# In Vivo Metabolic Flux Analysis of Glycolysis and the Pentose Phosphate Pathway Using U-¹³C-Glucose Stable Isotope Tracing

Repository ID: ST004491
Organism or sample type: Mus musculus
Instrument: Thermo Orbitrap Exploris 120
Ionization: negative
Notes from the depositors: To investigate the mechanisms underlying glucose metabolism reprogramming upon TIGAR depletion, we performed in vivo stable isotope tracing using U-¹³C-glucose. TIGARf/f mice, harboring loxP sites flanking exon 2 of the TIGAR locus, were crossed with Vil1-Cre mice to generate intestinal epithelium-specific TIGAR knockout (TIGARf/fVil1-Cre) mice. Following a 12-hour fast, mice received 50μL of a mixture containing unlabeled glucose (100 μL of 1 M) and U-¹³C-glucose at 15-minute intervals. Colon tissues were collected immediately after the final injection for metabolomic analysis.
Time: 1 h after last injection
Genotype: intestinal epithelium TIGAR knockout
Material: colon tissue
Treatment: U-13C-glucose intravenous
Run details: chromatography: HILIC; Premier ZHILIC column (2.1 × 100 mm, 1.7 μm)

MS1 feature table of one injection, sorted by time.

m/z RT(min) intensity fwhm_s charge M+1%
443.986 5.09 2.5e5 2 - -
231.099 5.09 2.4e5 4 - -
428.059 5.10 6.4e5 3 1 15
715.101 5.10 6.3e5 2 1 33
193.026 5.10 4.1e5 8 - -
418.002 5.10 3.6e5 2 1 15
651.142 5.10 2.5e5 2 - -
1000.203 5.10 2.4e5 2 - -
134.895 5.10 8.1e5 2 - -
99.045 5.10 3.6e5 2 - -
713.078 5.10 3.3e5 2 - -
731.075 5.10 2.9e5 2 1 48
368.038 5.10 2.4e5 2 - -
444.033 5.10 2.0e5 2 - -
697.103 5.11 3.8e5 2 1 24
217.003 5.11 3.3e5 7 - -
194.906 5.11 1.9e6 3 - -
195.906 5.11 3.0e5 3 - -
350.040 5.11 2.5e5 3 - -
85.029 5.12 6.9e5 4 - -
245.971 5.12 6.1e5 1 - -
830.100 5.12 3.6e5 2 1 31
116.929 5.12 1.4e6 2 - -
304.079 5.12 7.0e5 6 - -
197.895 5.12 9.1e5 1 - -
692.113 5.12 4.1e5 2 - -
460.025 5.12 3.4e5 4 - -
288.888 5.13 1.6e6 4 1 18
273.120 5.13 3.3e5 3 - -
270.877 5.13 3.0e5 4 - -
991.167 5.13 2.7e5 2 1 43
190.952 5.13 1.1e6 1 - -
969.185 5.13 9.0e5 3 1 46
1009.165 5.13 5.3e5 2 1 54
124.007 5.13 3.0e5 4 - -
578.010 5.13 2.4e5 2 1 26
480.030 5.13 2.4e5 2 - -
197.895 5.14 1.4e6 1 - -
112.052 5.14 9.6e5 13 - -
86.011 5.14 5.5e5 1 - -
562.036 5.14 3.2e5 3 - -
684.084 5.14 3.0e5 3 1 33
335.075 5.14 3.0e5 2 - -
306.981 5.14 4.0e5 2 - -
244.960 5.14 2.6e5 2 - -
924.042 5.14 2.3e5 3 1 28
344.968 5.14 2.2e5 3 - -
222.978 5.15 1.2e6 2 - -
165.040 5.15 8.9e5 1 - -
102.056 5.15 4.8e5 1 - -
393.018 5.15 2.9e5 2 - -
283.944 5.15 2.5e5 2 - -
908.069 5.15 2.4e5 2 1 45
212.934 5.15 2.2e5 2 - -
470.909 5.15 2.1e5 1 - -
376.927 5.15 2.0e6 2 - -
652.046 5.15 1.3e6 2 1 17
86.011 5.15 6.8e5 2 - -
382.870 5.15 6.5e5 2 1 14
425.081 5.15 5.5e5 2 - -
779.111 5.15 2.9e5 2 - -
436.893 5.16 4.6e5 2 - -
265.934 5.16 4.0e5 3 - -
176.890 5.16 2.7e5 3 - -
104.062 5.16 2.5e5 2 - -
197.895 5.16 1.8e6 2 1 14
796.077 5.16 1.6e6 3 1 34
87.009 5.16 1.6e6 9 - -
194.900 5.16 8.6e5 3 - -
225.062 5.16 6.8e5 9 - -
73.567 5.16 5.6e5 3 - -
545.071 5.16 5.2e5 4 - -
544.067 5.16 5.2e5 2 - -
179.884 5.16 5.0e5 3 - -
180.900 5.16 4.7e5 4 - -
198.893 5.16 4.3e5 3 - -
208.916 5.16 3.0e5 3 - -
760.079 5.16 2.7e5 4 - -
195.051 5.16 2.1e6 6 - -
183.971 5.16 1.8e6 1 - -
129.019 5.16 1.3e6 3 - -
165.040 5.16 1.2e6 5 - -
342.911 5.16 1.2e6 4 - -
211.911 5.16 6.5e5 4 - -
812.051 5.16 6.2e5 3 - -
253.050 5.16 4.5e5 2 - -
219.070 5.16 4.4e5 2 - -
667.119 5.16 3.1e5 3 - -
96.969 5.16 3.1e5 3 - -
250.918 5.16 2.7e5 3 - -
285.048 5.16 2.5e5 2 - -
284.045 5.16 2.1e5 1 - -
809.155 5.17 1.6e6 2 1 45
218.067 5.17 1.5e6 2 - -
221.077 5.17 5.7e5 2 1 22
363.038 5.17 5.7e5 2 - -
694.128 5.17 5.6e5 3 - -
831.137 5.17 5.5e5 2 1 67
298.024 5.17 5.4e5 3 - -
282.038 5.17 5.3e5 2 - -
993.656 5.17 5.3e5 2 2 100
101.024 5.17 5.2e5 10 - -
175.025 5.17 5.0e5 6 - -
220.074 5.17 4.2e5 2 - -
74.025 5.17 2.7e5 2 - -
478.077 5.17 2.4e5 1 - -
307.115 5.17 1.7e6 2 - -
132.030 5.17 1.3e6 1 - -
134.047 5.17 7.7e5 8 - -
184.971 5.17 3.9e5 3 - -
299.036 5.17 3.6e5 4 - -
847.110 5.17 3.4e5 1 1 43
225.099 5.17 3.3e5 2 - -
687.107 5.17 3.2e5 1 - -
426.987 5.18 1.4e6 2 - -
315.081 5.18 1.4e6 2 - -
131.045 5.18 1.3e6 2 - -
281.984 5.18 1.3e6 2 1 22
88.040 5.18 9.4e5 2 - -
165.960 5.18 7.2e5 2 - -
105.066 5.18 6.1e5 2 - -
227.961 5.18 5.9e5 2 - -
280.020 5.18 5.0e5 2 - -
331.055 5.18 4.5e5 2 - -
168.028 5.18 4.3e5 4 - -
265.148 5.18 4.2e5 5 - -
317.088 5.18 2.9e5 1 - -
166.964 5.18 2.1e5 1 - -
245.971 5.18 1.1e6 2 - -
795.198 5.18 1.0e6 3 1 39
620.101 5.18 9.2e5 4 - -
408.976 5.18 6.0e5 3 - -
316.084 5.18 5.1e5 2 - -
578.124 5.18 3.8e5 4 - -
73.029 5.18 2.7e5 4 - -
99.926 5.18 2.3e5 2 - -
442.073 5.19 1.4e6 2 - -
351.015 5.19 8.2e5 4 - -
958.129 5.19 7.2e5 2 1 32
407.012 5.19 6.6e5 2 - -
606.903 5.19 3.6e5 2 - -
83.014 5.19 3.0e5 2 - -
193.035 5.19 2.1e5 3 - -
110.984 5.19 5.6e5 3 - -
458.047 5.19 4.8e5 2 - -
273.344 5.19 4.0e5 2 - -
333.005 5.19 4.0e5 3 - -
814.100 5.19 2.6e5 3 - -
703.040 5.19 2.5e5 3 - -
201.071 5.20 2.0e6 3 1 22
133.014 5.20 1.5e6 7 - -
735.177 5.20 4.0e5 2 - -
279.058 5.20 3.8e5 3 - -
384.972 5.20 2.8e5 86 - -
241.012 5.20 1.6e6 3 - -
314.019 5.20 1.5e6 5 - -
78.958 5.20 8.4e5 4 - -
75.009 5.20 7.5e5 4 - -
158.939 5.20 5.7e5 5 - -
571.029 5.20 4.2e5 3 - -
91.050 5.20 3.0e5 3 - -
273.303 5.20 2.6e5 3 - -
859.084 5.21 1.4e6 2 1 33
173.009 5.21 5.8e5 11 - -
589.040 5.21 4.6e5 2 - -
298.130 5.21 2.4e5 3 - -
207.015 5.21 2.3e5 2 - -
865.092 5.21 1.1e6 2 1 31
541.118 5.21 6.1e5 3 - -
135.030 5.21 5.5e5 3 - -
120.032 5.21 3.3e5 3 - -
606.894 5.21 3.0e5 2 - -
272.773 5.21 2.3e5 2 - -
881.067 5.21 8.2e5 2 - -
272.734 5.21 3.4e5 3 - -
273.341 5.21 2.7e5 2 - -
96.970 5.21 2.6e5 2 - -
135.040 5.22 8.0e5 2 - -
112.012 5.22 5.9e5 5 - -
179.884 5.22 3.0e5 1 - -
724.084 5.22 3.0e5 1 - -
450.941 5.22 2.8e5 2 - -
248.969 5.22 2.2e5 2 - -
428.057 5.22 2.0e6 2 1 31
608.150 5.22 8.3e5 2 - -
115.921 5.22 8.1e5 1 - -
444.031 5.22 7.4e5 2 1 37
278.034 5.22 3.4e5 6 - -
740.059 5.22 3.1e5 2 - -
117.010 5.22 2.8e5 2 - -
209.030 5.22 2.8e5 2 - -
296.008 5.22 2.7e5 4 - -
211.911 5.22 2.2e5 2 - -
426.162 5.22 2.1e5 2 - -
116.929 5.23 1.0e6 1 - -
71.014 5.23 9.2e5 5 - -
602.104 5.23 3.2e5 4 - -
450.040 5.23 2.8e5 1 - -
366.865 5.23 2.7e5 1 - -
266.940 5.23 2.6e5 2 - -
